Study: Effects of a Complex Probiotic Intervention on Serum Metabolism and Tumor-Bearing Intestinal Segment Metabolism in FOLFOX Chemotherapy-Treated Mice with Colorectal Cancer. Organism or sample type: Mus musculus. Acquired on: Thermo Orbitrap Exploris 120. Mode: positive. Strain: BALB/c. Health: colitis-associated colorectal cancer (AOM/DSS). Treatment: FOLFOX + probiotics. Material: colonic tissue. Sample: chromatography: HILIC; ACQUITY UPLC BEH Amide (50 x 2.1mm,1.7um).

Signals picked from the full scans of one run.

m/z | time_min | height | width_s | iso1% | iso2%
139.915 | 0.16 | 1.1e6 | 7 | - | -
114.066 | 0.17 | 1.0e6 | 7 | - | -
285.075 | 0.21 | 1.9e6 | 2 | - | -
255.065 | 0.21 | 8.2e5 | 3 | - | -
351.016 | 0.24 | 8.1e5 | 3 | - | -
447.382 | 0.25 | 2.1e6 | 2 | 39 | -
684.203 | 0.25 | 1.8e6 | 4 | - | -
445.367 | 0.26 | 3.0e6 | 3 | - | -
423.325 | 0.26 | 2.0e6 | 3 | - | -
369.350 | 0.26 | 1.9e6 | 4 | - | -
424.329 | 0.26 | 1.3e6 | 5 | - | -
441.372 | 0.26 | 9.3e5 | 3 | - | -
504.322 | 0.27 | 3.0e6 | 3 | - | -
366.285 | 0.27 | 2.6e6 | 2 | - | -
742.536 | 0.27 | 2.1e6 | 5 | - | -
282.279 | 0.27 | 2.0e6 | 3 | - | -
368.300 | 0.27 | 1.9e6 | 2 | - | -
336.311 | 0.27 | 6.1e5 | 3 | - | -
337.273 | 0.28 | 3.3e6 | 4 | - | -
350.305 | 0.28 | 3.1e6 | 2 | - | -
300.289 | 0.28 | 1.9e6 | 3 | - | -
482.404 | 0.28 | 1.8e6 | 3 | - | -
424.362 | 0.28 | 1.5e6 | 3 | - | -
368.263 | 0.28 | 1.2e6 | 3 | - | -
496.420 | 0.28 | 1.1e6 | 3 | - | -
256.227 | 0.28 | 7.8e5 | 4 | - | -
540.446 | 0.28 | 7.4e5 | 7 | - | -
490.425 | 0.28 | 7.4e5 | 3 | - | -
444.383 | 0.29 | 1.8e6 | 3 | - | -
773.531 | 0.29 | 1.2e6 | 3 | - | -
844.522 | 0.29 | 9.6e5 | 4 | 52 | -
120.080 | 0.29 | 7.2e5 | 3 | - | -
797.585 | 0.30 | 3.0e6 | 2 | 39 | -
743.577 | 0.30 | 2.8e6 | 2 | - | -
87.512 | 0.30 | 2.8e6 | 2 | - | -
774.597 | 0.30 | 2.6e6 | 2 | - | -
776.556 | 0.30 | 2.3e6 | 3 | - | -
770.565 | 0.30 | 1.7e6 | 5 | 43 | -
184.073 | 0.30 | 1.5e6 | 2 | - | -
716.557 | 0.30 | 1.4e6 | 2 | - | -
743.541 | 0.30 | 9.1e5 | 5 | - | -
778.575 | 0.30 | 9.1e5 | 3 | - | -
768.551 | 0.32 | 3.4e6 | 5 | 58 | -
764.520 | 0.32 | 3.4e6 | 3 | - | -
754.536 | 0.32 | 2.9e6 | 4 | 52 | -
744.552 | 0.32 | 2.8e6 | 4 | 51 | -
704.522 | 0.32 | 2.7e6 | 3 | - | -
720.552 | 0.32 | 2.6e6 | 3 | - | -
766.536 | 0.32 | 2.5e6 | 4 | - | -
81.395 | 0.32 | 2.4e6 | 3 | - | -
740.521 | 0.32 | 2.4e6 | 3 | - | -
81.619 | 0.32 | 2.0e6 | 3 | - | -
824.553 | 0.32 | 1.8e6 | 4 | 47 | 22
718.536 | 0.32 | 1.4e6 | 3 | - | -
772.525 | 0.32 | 1.4e6 | 3 | - | -
716.521 | 0.32 | 1.3e6 | 2 | - | -
770.510 | 0.32 | 9.4e5 | 3 | - | -
702.541 | 0.32 | 7.8e5 | 3 | - | -
798.538 | 0.33 | 2.9e6 | 4 | 51 | -
165.051 | 0.33 | 1.7e6 | 3 | - | -
380.330 | 0.33 | 1.6e6 | 3 | - | -
181.028 | 0.33 | 9.3e5 | 3 | - | -
140.002 | 0.33 | 8.7e5 | 3 | - | -
203.081 | 0.34 | 2.7e6 | 5 | - | -
273.167 | 0.34 | 1.4e6 | 3 | - | -
317.193 | 0.34 | 1.1e6 | 5 | - | -
860.542 | 0.34 | 4.6e5 | 5 | 55 | -
128.143 | 0.34 | 3.4e5 | 15 | - | -
259.151 | 0.35 | 2.9e6 | 5 | - | -
91.054 | 0.35 | 2.6e6 | 7 | - | -
275.126 | 0.35 | 7.9e5 | 5 | - | -
318.315 | 0.35 | 7.7e5 | 5 | - | -
193.143 | 0.35 | 7.4e5 | 6 | - | -
617.343 | 0.35 | 5.5e5 | 4 | - | -
186.148 | 0.35 | 4.8e5 | 5 | - | -
194.115 | 0.35 | 4.3e5 | 3 | - | -
885.547 | 0.35 | 3.7e5 | 4 | - | -
84.081 | 0.35 | 2.9e5 | 16 | - | -
454.171 | 0.35 | 2.9e5 | 3 | - | -
886.555 | 0.36 | 4.7e5 | 4 | - | -
126.102 | 0.36 | 4.6e5 | 5 | - | -
184.060 | 0.36 | 4.3e5 | 3 | - | -
811.488 | 0.36 | 4.0e5 | 5 | - | -
813.547 | 0.36 | 3.9e5 | 5 | - | -
361.219 | 0.36 | 3.8e5 | 4 | - | -
295.166 | 0.36 | 3.7e5 | 3 | - | -
202.086 | 0.36 | 3.7e5 | 3 | - | -
842.586 | 0.36 | 3.5e5 | 4 | - | -
136.062 | 0.36 | 3.3e5 | 13 | - | -
862.557 | 0.36 | 3.2e5 | 4 | - | -
888.574 | 0.36 | 3.0e5 | 3 | - | -
298.222 | 0.37 | 3.1e6 | 7 | 14 | -
285.075 | 0.37 | 3.0e6 | 4 | 16 | -
790.559 | 0.37 | 2.9e6 | 5 | - | -
231.058 | 0.37 | 2.5e6 | 4 | - | -
171.091 | 0.37 | 1.9e6 | 4 | - | -
303.178 | 0.37 | 1.9e6 | 5 | - | -
316.223 | 0.37 | 1.7e6 | 5 | 16 | -
381.311 | 0.37 | 1.7e6 | 4 | 25 | -
72.081 | 0.37 | 1.7e6 | 5 | - | -
